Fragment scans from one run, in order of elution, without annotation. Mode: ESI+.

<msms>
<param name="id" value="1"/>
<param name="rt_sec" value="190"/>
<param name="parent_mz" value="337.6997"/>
<mass>89.062 117.090 133.086 135.099 151.100 163.100 173.075 279.149 319.130 329.208</mass>
<abundance>28 80 100 35 28 28 37 36 43 28</abundance>
</msms>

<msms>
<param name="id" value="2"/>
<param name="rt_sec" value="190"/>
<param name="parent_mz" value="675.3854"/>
<mass>87.044 113.058 146.054 219.117 239.141 368.916 527.277 587.327 673.344 675.377</mass>
<abundance>31 23 25 36 25 26 25 24 31 100</abundance>
</msms>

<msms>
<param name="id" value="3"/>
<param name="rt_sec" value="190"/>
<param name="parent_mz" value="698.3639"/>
<mass>161.090 331.119 424.956 445.130 451.145 489.848 561.141 563.214 653.335 698.361</mass>
<abundance>7 5 7 4 4 5 4 6 4 100</abundance>
</msms>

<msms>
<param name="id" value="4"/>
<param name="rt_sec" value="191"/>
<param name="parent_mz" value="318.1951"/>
<mass>89.058 97.025 133.085 155.096 175.096 177.112 199.124 265.164 267.076 283.173</mass>
<abundance>80 16 100 17 12 82 12 24 12 42</abundance>
</msms>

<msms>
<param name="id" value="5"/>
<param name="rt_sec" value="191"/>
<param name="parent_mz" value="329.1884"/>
<mass>89.062 107.071 133.084 134.086 177.111 238.063 283.177 311.097 327.138 327.173</mass>
<abundance>85 58 76 48 100 57 65 51 50 49</abundance>
</msms>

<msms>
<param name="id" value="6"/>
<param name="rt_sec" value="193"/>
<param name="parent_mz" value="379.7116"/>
<mass>89.059 90.061 111.042 133.087 177.114 179.064 248.137 261.131 347.162 375.211</mass>
<abundance>95 41 39 36 66 56 100 60 52 53</abundance>
</msms>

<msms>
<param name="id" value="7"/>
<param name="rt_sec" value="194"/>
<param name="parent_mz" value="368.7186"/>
<mass>89.059 133.085 137.062 177.111 227.093 261.128 262.145 287.148 308.151 350.191</mass>
<abundance>95 100 28 87 21 59 19 30 29 23</abundance>
</msms>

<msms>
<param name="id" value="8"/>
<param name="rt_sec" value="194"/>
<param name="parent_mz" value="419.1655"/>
<mass>167.067 173.061 191.062 205.085 217.084 218.087 235.095 265.108 383.148 401.157</mass>
<abundance>18 17 19 70 20 16 100 32 24 24</abundance>
</msms>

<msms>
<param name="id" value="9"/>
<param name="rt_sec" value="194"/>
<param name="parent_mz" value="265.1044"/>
<mass>171.040 173.057 174.058 190.061 203.083 205.088 235.079 239.066 247.139 265.108</mass>
<abundance>41 100 54 63 28 59 24 14 26 100</abundance>
</msms>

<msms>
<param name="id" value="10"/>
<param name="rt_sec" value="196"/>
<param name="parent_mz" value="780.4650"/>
<mass>109.024 111.042 133.084 137.057 177.110 271.022 358.944 763.427 764.426 765.432</mass>
<abundance>19 21 58 20 55 18 18 100 21 26</abundance>
</msms>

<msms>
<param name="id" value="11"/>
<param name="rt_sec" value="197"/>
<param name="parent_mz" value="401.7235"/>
<mass>89.060 133.086 177.109 252.131 306.160 331.173 347.164 375.203 393.216 393.712</mass>
<abundance>37 100 62 32 20 36 39 27 66 34</abundance>
</msms>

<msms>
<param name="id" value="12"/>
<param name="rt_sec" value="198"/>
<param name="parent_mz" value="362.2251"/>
<mass>89.058 90.064 95.046 133.086 134.083 164.099 175.091 177.111 221.136 239.147</mass>
<abundance>33 27 8 100 10 11 8 97 9 8</abundance>
</msms>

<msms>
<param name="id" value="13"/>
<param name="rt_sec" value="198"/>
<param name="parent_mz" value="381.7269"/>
<mass>89.061 111.042 117.000 133.083 166.090 177.114 221.138 239.153 261.132 283.177</mass>
<abundance>84 34 34 100 51 59 93 62 51 59</abundance>
</msms>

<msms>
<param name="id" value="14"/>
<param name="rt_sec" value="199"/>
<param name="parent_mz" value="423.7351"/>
<mass>89.062 111.120 133.087 177.111 178.116 245.137 259.116 286.032 287.147 305.156</mass>
<abundance>65 45 100 96 66 58 72 44 54 46</abundance>
</msms>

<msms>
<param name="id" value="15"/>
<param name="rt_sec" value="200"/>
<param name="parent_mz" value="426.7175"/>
<mass>89.061 111.046 207.056 241.046 281.100 287.151 415.729 416.176 424.220 426.713</mass>
<abundance>42 32 26 26 25 32 34 25 25 100</abundance>
</msms>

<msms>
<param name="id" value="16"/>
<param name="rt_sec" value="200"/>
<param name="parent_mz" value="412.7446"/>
<mass>89.057 97.061 99.044 133.084 134.091 177.110 199.104 244.128 285.166 327.191</mass>
<abundance>53 19 23 100 30 38 19 24 21 19</abundance>
</msms>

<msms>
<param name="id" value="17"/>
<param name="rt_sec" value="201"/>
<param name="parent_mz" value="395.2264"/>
<mass>133.085 177.109 221.143 262.108 262.134 267.173 307.823 309.034 343.159 373.087</mass>
<abundance>100 36 31 16 15 14 16 13 14 14</abundance>
</msms>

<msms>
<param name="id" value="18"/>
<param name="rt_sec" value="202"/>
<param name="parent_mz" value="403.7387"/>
<mass>89.058 133.086 166.092 177.053 177.116 199.094 221.136 233.067 267.174 393.746</mass>
<abundance>36 100 39 17 20 17 16 18 16 20</abundance>
</msms>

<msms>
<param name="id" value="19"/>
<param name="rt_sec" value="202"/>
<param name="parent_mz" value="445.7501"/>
<mass>89.058 95.086 99.042 133.088 177.110 280.933 304.141 419.224 437.242 437.734</mass>
<abundance>100 27 29 74 41 27 28 31 49 30</abundance>
</msms>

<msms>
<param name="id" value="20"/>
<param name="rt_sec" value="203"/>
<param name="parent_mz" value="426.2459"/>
<mass>89.067 109.028 133.084 155.074 177.112 305.169 306.927 359.204 393.200 419.247</mass>
<abundance>17 11 100 12 50 12 13 12 15 12</abundance>
</msms>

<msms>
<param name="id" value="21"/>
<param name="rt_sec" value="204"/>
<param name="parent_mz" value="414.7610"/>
<mass>89.059 133.084 134.094 177.112 210.119 221.141 233.079 283.176 397.238 413.119</mass>
<abundance>36 92 22 100 21 18 25 20 21 21</abundance>
</msms>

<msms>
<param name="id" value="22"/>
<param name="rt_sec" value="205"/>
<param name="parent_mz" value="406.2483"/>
<mass>89.060 133.085 134.088 139.107 177.112 221.137 283.168 290.930 327.212 371.233</mass>
<abundance>51 100 15 14 47 23 17 10 10 10</abundance>
</msms>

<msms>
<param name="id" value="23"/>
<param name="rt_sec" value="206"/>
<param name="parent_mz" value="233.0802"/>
<mass>86.095 233.078</mass>
<abundance>10 100</abundance>
</msms>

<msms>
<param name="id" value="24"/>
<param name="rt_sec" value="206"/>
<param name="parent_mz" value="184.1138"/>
<mass>101.039 144.091 155.075 159.965 161.097 162.102 163.108 177.972 184.113</mass>
<abundance>17 11 29 17 21 20 38 15 100</abundance>
</msms>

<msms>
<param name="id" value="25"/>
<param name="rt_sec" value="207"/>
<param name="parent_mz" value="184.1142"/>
<mass>125.076 127.091 143.087 155.087 156.131 159.972 161.094 163.113 179.110 184.115</mass>
<abundance>21 19 19 29 34 20 66 44 78 100</abundance>
</msms>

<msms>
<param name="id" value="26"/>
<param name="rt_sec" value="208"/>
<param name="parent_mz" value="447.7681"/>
<mass>133.086 143.119 177.111 219.124 222.141 233.064 271.083 277.099 348.929 409.127</mass>
<abundance>100 33 52 27 24 22 26 26 25 27</abundance>
</msms>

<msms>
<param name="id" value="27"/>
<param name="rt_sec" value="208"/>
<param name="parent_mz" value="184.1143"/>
<mass>115.061 116.970 131.971 137.058 143.087 159.969 160.971 161.097 177.980 184.116</mass>
<abundance>12 12 15 18 29 11 11 70 11 100</abundance>
</msms>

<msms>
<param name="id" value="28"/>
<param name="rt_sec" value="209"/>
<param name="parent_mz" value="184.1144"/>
<mass>131.984 142.954 147.114 155.984 156.138 161.096 162.011 162.105 179.113 184.113</mass>
<abundance>16 22 8 10 19 97 12 14 27 100</abundance>
</msms>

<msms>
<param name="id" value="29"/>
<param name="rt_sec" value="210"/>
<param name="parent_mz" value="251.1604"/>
<mass>99.039 153.088 154.979 163.107 181.133 233.144 234.117 249.183 251.162</mass>
<abundance>10 9 7 13 9 6 7 6 100</abundance>
</msms>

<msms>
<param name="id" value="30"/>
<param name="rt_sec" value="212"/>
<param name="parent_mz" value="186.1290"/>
<mass>75.025 93.038 114.970 127.089 145.099 151.119 163.114 164.124 181.124 186.128</mass>
<abundance>6 7 8 8 14 10 100 7 29 40</abundance>
</msms>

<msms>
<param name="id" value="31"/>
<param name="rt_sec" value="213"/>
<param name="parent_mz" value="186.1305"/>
<mass>79.018 127.093 139.100 149.098 163.114 164.119 180.952 181.124 184.131 186.131</mass>
<abundance>20 39 14 15 100 13 13 24 13 74</abundance>
</msms>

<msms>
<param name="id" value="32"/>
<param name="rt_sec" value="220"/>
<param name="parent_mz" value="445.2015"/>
<mass>177.046 177.093 179.074 189.092 224.033 300.108 350.122 355.149 359.032 373.162</mass>
<abundance>17 33 100 24 30 19 20 79 19 31</abundance>
</msms>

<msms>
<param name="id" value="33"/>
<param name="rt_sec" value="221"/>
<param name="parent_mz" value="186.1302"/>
<mass>97.098 127.090 141.026 145.103 145.937 163.116 163.184 164.115 181.127 186.128</mass>
<abundance>4 13 5 19 12 100 14 20 38 37</abundance>
</msms>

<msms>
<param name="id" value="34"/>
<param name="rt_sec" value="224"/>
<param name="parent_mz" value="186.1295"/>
<mass>127.098 145.104 147.107 163.116 164.118 181.127 186.130</mass>
<abundance>8 11 10 100 17 10 58</abundance>
</msms>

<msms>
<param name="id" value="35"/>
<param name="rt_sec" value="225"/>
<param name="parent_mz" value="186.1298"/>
<mass>110.063 127.092 128.096 141.944 145.099 163.114 164.112 181.121 183.112 186.129</mass>
<abundance>8 18 10 9 6 100 11 13 8 61</abundance>
</msms>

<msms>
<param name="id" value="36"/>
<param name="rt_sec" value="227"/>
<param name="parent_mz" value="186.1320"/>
<mass>75.023 121.068 125.038 145.106 146.099 163.115 163.964 164.116 181.126 186.134</mass>
<abundance>10 12 11 10 14 100 8 9 25 34</abundance>
</msms>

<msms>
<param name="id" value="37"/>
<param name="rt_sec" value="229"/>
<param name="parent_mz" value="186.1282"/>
<mass>97.049 145.102 155.102 163.112 164.117 165.106 177.022 181.123 181.955 186.129</mass>
<abundance>8 18 7 100 14 8 9 36 8 85</abundance>
</msms>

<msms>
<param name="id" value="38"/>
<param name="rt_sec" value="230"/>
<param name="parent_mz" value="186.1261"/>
<mass>75.025 99.061 127.097 128.096 145.103 162.966 163.114 171.108 181.122 186.129</mass>
<abundance>12 10 22 12 29 8 100 7 36 73</abundance>
</msms>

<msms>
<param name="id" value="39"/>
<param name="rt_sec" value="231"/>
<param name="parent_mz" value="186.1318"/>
<mass>75.023 95.017 127.090 145.107 146.108 163.114 164.122 181.126 182.127 186.131</mass>
<abundance>9 8 9 14 7 100 25 37 11 81</abundance>
</msms>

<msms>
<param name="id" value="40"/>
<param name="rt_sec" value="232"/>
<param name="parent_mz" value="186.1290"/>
<mass>93.034 113.984 127.095 145.098 163.114 164.115 168.107 181.123 182.127 186.129</mass>
<abundance>7 6 14 5 78 9 5 14 9 100</abundance>
</msms>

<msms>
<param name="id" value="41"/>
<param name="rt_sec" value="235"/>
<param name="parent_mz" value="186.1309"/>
<mass>98.988 107.053 113.963 127.089 145.107 159.090 163.113 181.126 183.136 186.130</mass>
<abundance>6 5 6 12 6 5 100 35 9 81</abundance>
</msms>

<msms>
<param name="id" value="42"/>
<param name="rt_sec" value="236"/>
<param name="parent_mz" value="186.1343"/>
<mass>99.065 103.056 127.092 127.106 145.101 162.012 163.116 164.119 181.126 186.130</mass>
<abundance>7 6 10 5 6 6 100 15 38 64</abundance>
</msms>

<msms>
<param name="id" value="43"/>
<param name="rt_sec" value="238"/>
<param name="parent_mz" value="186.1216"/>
<mass>89.065 121.071 127.092 145.102 152.118 163.115 164.118 167.071 181.125 182.125</mass>
<abundance>3 3 6 5 3 100 5 4 26 3</abundance>
</msms>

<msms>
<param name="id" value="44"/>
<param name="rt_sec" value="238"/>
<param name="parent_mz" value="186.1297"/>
<mass>93.036 121.067 127.091 145.108 146.106 163.115 164.119 169.127 181.123 186.131</mass>
<abundance>6 6 8 8 5 100 6 4 19 56</abundance>
</msms>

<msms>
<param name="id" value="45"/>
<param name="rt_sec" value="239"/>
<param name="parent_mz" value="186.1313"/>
<mass>79.021 127.057 127.093 145.108 145.928 163.115 164.115 181.125 182.131 186.131</mass>
<abundance>8 7 9 16 6 100 14 19 8 94</abundance>
</msms>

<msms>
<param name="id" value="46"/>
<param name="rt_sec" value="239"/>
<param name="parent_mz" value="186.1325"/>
<mass>84.957 99.061 127.094 135.079 145.108 163.114 181.124 181.955 186.131</mass>
<abundance>6 10 9 7 10 100 35 5 72</abundance>
</msms>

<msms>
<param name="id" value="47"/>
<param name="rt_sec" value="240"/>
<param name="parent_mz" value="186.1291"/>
<mass>89.042 107.054 127.092 145.102 146.109 163.114 164.113 177.013 181.127 186.131</mass>
<abundance>5 5 10 13 9 100 12 8 18 73</abundance>
</msms>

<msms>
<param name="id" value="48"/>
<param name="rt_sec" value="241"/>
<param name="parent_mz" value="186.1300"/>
<mass>89.040 95.014 97.067 107.050 127.092 145.103 163.114 164.110 181.124 186.131</mass>
<abundance>4 5 5 4 12 15 95 10 35 100</abundance>
</msms>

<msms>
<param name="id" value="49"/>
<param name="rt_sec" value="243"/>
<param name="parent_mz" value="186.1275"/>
<mass>93.036 107.055 117.085 127.096 145.099 146.114 161.113 163.116 164.121 181.129</mass>
<abundance>10 6 4 5 10 4 5 100 12 30</abundance>
</msms>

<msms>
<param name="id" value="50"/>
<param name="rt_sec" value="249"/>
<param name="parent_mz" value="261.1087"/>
<mass>135.060 179.013 188.131 225.146 227.125 261.113</mass>
<abundance>8 7 10 11 10 100</abundance>
</msms>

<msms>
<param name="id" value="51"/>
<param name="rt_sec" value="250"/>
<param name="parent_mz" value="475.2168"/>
<mass>173.046 234.126 261.189 327.017 331.103 341.231 415.076 419.198 473.310 475.214</mass>
<abundance>12 12 8 8 9 10 8 13 13 100</abundance>
</msms>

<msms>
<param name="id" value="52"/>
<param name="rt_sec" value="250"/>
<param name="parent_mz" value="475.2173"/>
<mass>155.109 221.133 271.077 300.108 313.124 314.134 327.226 359.129 387.164 475.215</mass>
<abundance>9 11 9 9 17 8 7 8 24 100</abundance>
</msms>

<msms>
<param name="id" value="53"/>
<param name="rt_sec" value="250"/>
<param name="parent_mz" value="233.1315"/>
<mass>86.097 91.059 156.087 176.110 178.077 187.133 204.095 217.108 218.122 233.132</mass>
<abundance>24 12 8 11 26 10 11 18 9 100</abundance>
</msms>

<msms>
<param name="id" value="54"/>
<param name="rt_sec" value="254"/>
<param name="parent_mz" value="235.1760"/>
<mass>86.096 149.940 173.084 175.115 192.772 212.941 230.017 235.180</mass>
<abundance>16 10 6 7 3 6 4 100</abundance>
</msms>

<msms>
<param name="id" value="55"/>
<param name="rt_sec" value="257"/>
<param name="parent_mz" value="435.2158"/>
<mass>199.111 237.129 261.130 311.167 339.158 357.165 397.196 415.213 416.216 435.213</mass>
<abundance>27 24 24 21 35 69 32 100 36 51</abundance>
</msms>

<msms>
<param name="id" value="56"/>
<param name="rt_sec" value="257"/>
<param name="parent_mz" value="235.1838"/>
<mass>86.097 87.099 177.030 235.180</mass>
<abundance>16 6 6 100</abundance>
</msms>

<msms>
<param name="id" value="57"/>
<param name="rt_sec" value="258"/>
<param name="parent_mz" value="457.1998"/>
<mass>124.088 167.100 181.080 215.060 253.164 342.132 357.230 398.237 429.135 457.193</mass>
<abundance>29 21 22 26 22 17 20 20 17 100</abundance>
</msms>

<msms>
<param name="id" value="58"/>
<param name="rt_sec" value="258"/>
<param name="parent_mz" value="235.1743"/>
<mass>86.098 87.098 201.041 229.991</mass>
<abundance>100 90 28 27</abundance>
</msms>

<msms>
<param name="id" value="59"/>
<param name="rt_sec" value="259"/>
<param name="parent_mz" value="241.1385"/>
<mass>132.005 219.001</mass>
<abundance>75 100</abundance>
</msms>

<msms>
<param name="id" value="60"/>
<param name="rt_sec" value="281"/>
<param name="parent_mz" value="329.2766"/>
<mass>84.076 85.085 99.983 130.093 214.121 225.007 255.129 266.244 293.177 329.280</mass>
<abundance>9 10 7 9 9 8 6 5 4 100</abundance>
</msms>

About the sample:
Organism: Homo sapiens
Acquired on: maXis
Preparation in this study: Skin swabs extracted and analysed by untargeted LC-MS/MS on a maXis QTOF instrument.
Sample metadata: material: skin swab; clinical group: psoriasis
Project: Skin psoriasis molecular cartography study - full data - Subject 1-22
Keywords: Skin, Psoriasis
